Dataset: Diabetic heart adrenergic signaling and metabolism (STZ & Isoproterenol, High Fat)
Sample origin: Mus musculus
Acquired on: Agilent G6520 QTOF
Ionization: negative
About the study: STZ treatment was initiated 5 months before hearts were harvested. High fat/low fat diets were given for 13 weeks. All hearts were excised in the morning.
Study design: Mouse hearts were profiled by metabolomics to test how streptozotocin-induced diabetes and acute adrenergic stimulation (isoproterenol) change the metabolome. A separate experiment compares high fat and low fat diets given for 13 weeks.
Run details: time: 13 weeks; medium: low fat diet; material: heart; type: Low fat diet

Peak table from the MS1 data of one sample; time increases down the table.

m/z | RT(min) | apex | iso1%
157.078 | 7.49 | 9.5e2 | -
171.125 | 7.49 | 9.4e2 | -
828.531 | 7.51 | 1.6e3 | -
227.188 | 7.51 | 1.5e3 | -
359.102 | 7.53 | 9.7e2 | -
617.248 | 7.53 | 8.6e2 | -
1159.953 | 7.54 | 8.8e2 | -
822.529 | 7.58 | 8.7e2 | -
806.491 | 7.61 | 1.6e3 | -
465.123 | 7.61 | 9.8e2 | -
764.501 | 7.61 | 8.2e2 | 43
941.463 | 7.63 | 9.5e2 | -
797.504 | 7.66 | 2.4e3 | -
599.209 | 7.66 | 2.1e3 | -
258.907 | 7.66 | 9.6e2 | -
780.508 | 7.68 | 8.5e2 | -
483.096 | 7.69 | 3.1e3 | 27
173.106 | 7.69 | 1.8e3 | -
806.501 | 7.69 | 1.3e3 | -
941.454 | 7.69 | 1.1e3 | -
277.203 | 7.69 | 8.9e2 | -
374.158 | 7.71 | 9.4e2 | -
442.115 | 7.73 | 1.2e3 | -
600.214 | 7.73 | 1.1e3 | 58
165.040 | 7.73 | 1.0e3 | -
172.947 | 7.74 | 2.0e3 | -
572.269 | 7.74 | 1.6e3 | 36
798.506 | 7.74 | 1.3e3 | -
599.283 | 7.74 | 1.0e3 | -
157.112 | 7.74 | 8.2e2 | -
854.552 | 7.76 | 1.1e3 | -
726.502 | 7.76 | 8.6e2 | -
597.504 | 7.78 | 1.9e3 | -
134.052 | 7.78 | 1.2e3 | -
829.510 | 7.78 | 1.1e3 | -
377.070 | 7.78 | 9.0e2 | -
277.201 | 7.78 | 8.5e2 | -
267.060 | 7.79 | 1.9e3 | -
176.034 | 7.79 | 1.5e3 | -
120.032 | 7.79 | 1.3e3 | -
909.518 | 7.79 | 1.1e3 | 62
309.206 | 7.81 | 8.5e2 | -
682.561 | 7.81 | 8.2e2 | -
738.478 | 7.83 | 1.4e3 | -
941.462 | 7.83 | 1.1e3 | -
596.501 | 7.84 | 4.3e3 | -
172.088 | 7.84 | 1.6e3 | -
805.450 | 7.86 | 2.6e3 | -
538.488 | 7.86 | 9.6e2 | -
856.530 | 7.86 | 8.3e2 | -
807.470 | 7.88 | 1.6e3 | 62
915.449 | 7.88 | 8.6e2 | 71
275.092 | 7.88 | 8.1e2 | -
642.533 | 7.88 | 8.0e2 | -
130.052 | 7.91 | 1.7e3 | -
154.937 | 7.91 | 1.5e3 | -
657.549 | 7.91 | 1.2e3 | -
635.186 | 7.91 | 1.1e3 | 45
271.084 | 7.91 | 1.1e3 | -
537.485 | 7.93 | 3.9e3 | -
807.458 | 7.93 | 1.6e3 | -
886.512 | 7.93 | 1.4e3 | -
668.549 | 7.93 | 8.5e2 | 55
831.481 | 7.93 | 8.3e2 | -
769.484 | 7.94 | 1.6e3 | -
443.112 | 7.94 | 1.6e3 | 35
237.079 | 7.94 | 1.5e3 | -
764.491 | 7.94 | 1.3e3 | -
331.249 | 7.94 | 1.1e3 | -
135.024 | 7.94 | 8.7e2 | -
482.100 | 7.94 | 8.7e2 | -
806.487 | 7.96 | 1.3e3 | -
830.515 | 7.96 | 1.3e3 | -
778.531 | 7.96 | 1.1e3 | -
201.137 | 7.98 | 1.3e3 | -
592.340 | 7.98 | 1.1e3 | 83
600.211 | 7.98 | 9.9e2 | -
247.032 | 7.99 | 1.1e3 | -
739.485 | 7.99 | 8.6e2 | -
289.042 | 8.03 | 1.1e3 | -
800.527 | 8.03 | 1.1e3 | -
752.518 | 8.03 | 9.5e2 | -
122.959 | 8.03 | 8.9e2 | -
832.517 | 8.03 | 8.0e2 | -
147.039 | 8.04 | 1.4e3 | -
206.035 | 8.04 | 1.0e3 | -
850.537 | 8.04 | 9.7e2 | -
540.121 | 8.04 | 8.3e2 | -
413.283 | 8.06 | 2.1e3 | -
514.264 | 8.06 | 1.4e3 | -
830.494 | 8.06 | 1.2e3 | -
846.539 | 8.06 | 1.1e3 | -
711.910 | 8.06 | 8.5e2 | -
237.077 | 8.08 | 1.8e3 | -
541.116 | 8.08 | 1.4e3 | -
764.485 | 8.11 | 1.4e3 | -
831.475 | 8.11 | 9.6e2 | -
562.494 | 8.13 | 1.4e3 | -
203.089 | 8.13 | 9.8e2 | -
539.116 | 8.14 | 3.5e3 | 25
850.555 | 8.14 | 9.6e2 | -
637.184 | 8.14 | 8.3e2 | -
258.907 | 8.14 | 8.3e2 | -
289.045 | 8.16 | 8.2e2 | -
278.138 | 8.16 | 8.1e2 | -
225.137 | 8.17 | 1.0e3 | -
328.946 | 8.19 | 2.1e3 | -
285.090 | 8.19 | 1.9e3 | -
183.952 | 8.21 | 3.0e3 | -
870.542 | 8.21 | 2.8e3 | 46
329.220 | 8.21 | 2.5e3 | -
171.093 | 8.21 | 1.5e3 | -
267.061 | 8.21 | 1.2e3 | -
116.955 | 8.21 | 9.9e2 | -
807.486 | 8.21 | 8.4e2 | -
600.471 | 8.22 | 1.6e3 | -
475.941 | 8.24 | 1.2e3 | -
896.552 | 8.24 | 1.1e3 | -
303.218 | 8.24 | 9.6e2 | -
475.937 | 8.26 | 1.2e3 | -
329.031 | 8.26 | 9.0e2 | -
592.340 | 8.26 | 8.8e2 | -
881.535 | 8.27 | 2.7e3 | 55
180.024 | 8.27 | 2.7e3 | -
421.208 | 8.27 | 2.5e3 | -
330.950 | 8.27 | 1.2e3 | -
410.110 | 8.29 | 2.0e3 | 19
965.966 | 8.29 | 1.8e3 | 29
599.475 | 8.29 | 1.5e3 | -
391.269 | 8.29 | 1.2e3 | -
310.981 | 8.29 | 1.1e3 | -
872.507 | 8.31 | 2.0e3 | 53
433.955 | 8.31 | 1.7e3 | -
580.947 | 8.31 | 1.5e3 | -
711.955 | 8.31 | 1.5e3 | -
836.979 | 8.31 | 1.0e3 | -
541.120 | 8.31 | 1.0e3 | -
807.961 | 8.32 | 1.6e3 | -
775.142 | 8.32 | 1.3e3 | -
909.532 | 8.32 | 1.1e3 | -
565.975 | 8.32 | 8.5e2 | -
931.549 | 8.34 | 3.0e3 | 51
907.551 | 8.34 | 2.7e3 | 53
566.972 | 8.34 | 1.1e3 | -
288.961 | 8.34 | 1.1e3 | -
830.966 | 8.34 | 8.7e2 | -
814.994 | 8.36 | 3.0e3 | 22
558.966 | 8.36 | 2.3e3 | 19
689.983 | 8.36 | 9.5e2 | -
598.474 | 8.37 | 2.9e3 | -
808.986 | 8.37 | 1.6e3 | 24
1065.020 | 8.37 | 1.6e3 | -
145.980 | 8.37 | 1.1e3 | -
865.541 | 8.37 | 8.7e2 | -
834.490 | 8.39 | 3.8e3 | -
630.154 | 8.39 | 1.5e3 | -
202.097 | 8.39 | 8.3e2 | -
292.971 | 8.39 | 8.0e2 | -
237.078 | 8.41 | 2.4e3 | -
422.081 | 8.41 | 1.2e3 | -
423.077 | 8.42 | 4.0e3 | 24
933.562 | 8.42 | 1.5e3 | 56
796.020 | 8.42 | 8.2e2 | -
108.005 | 8.42 | 8.1e2 | -
192.053 | 8.44 | 1.7e3 | -
538.981 | 8.44 | 1.1e3 | -
775.035 | 8.46 | 1.4e3 | -
341.070 | 8.47 | 1.1e3 | -
536.985 | 8.49 | 3.2e3 | -
835.493 | 8.49 | 1.4e3 | -
934.001 | 8.49 | 9.8e2 | -
789.003 | 8.49 | 9.4e2 | -
912.018 | 8.52 | 1.3e3 | -
844.530 | 8.54 | 8.1e2 | -
787.007 | 8.56 | 2.0e3 | -
1046.993 | 8.56 | 9.5e2 | -
210.031 | 8.57 | 1.1e3 | -
1025.006 | 8.61 | 1.5e3 | 45
273.990 | 8.62 | 1.1e3 | -
959.940 | 8.64 | 1.3e3 | -
898.519 | 8.64 | 9.8e2 | -
1001.887 | 8.66 | 1.0e3 | -
375.022 | 8.67 | 2.2e3 | -
914.015 | 8.69 | 8.7e2 | 74
158.073 | 8.71 | 8.6e2 | -
1063.080 | 8.72 | 3.0e3 | -
228.148 | 8.72 | 2.1e3 | 22
999.882 | 8.72 | 1.1e3 | -
1190.585 | 8.72 | 8.2e2 | -
1135.577 | 8.74 | 2.4e3 | 153
628.037 | 8.74 | 1.8e3 | -
1124.586 | 8.76 | 4.4e3 | 97
1072.572 | 8.76 | 1.7e3 | 98
1065.038 | 8.76 | 1.1e3 | -
1150.063 | 8.76 | 1.1e3 | -
1064.077 | 8.77 | 1.6e3 | 78
1127.580 | 8.77 | 8.0e2 | -
1003.070 | 8.79 | 1.8e3 | -
1024.051 | 8.79 | 1.7e3 | -
410.109 | 8.79 | 8.9e2 | -
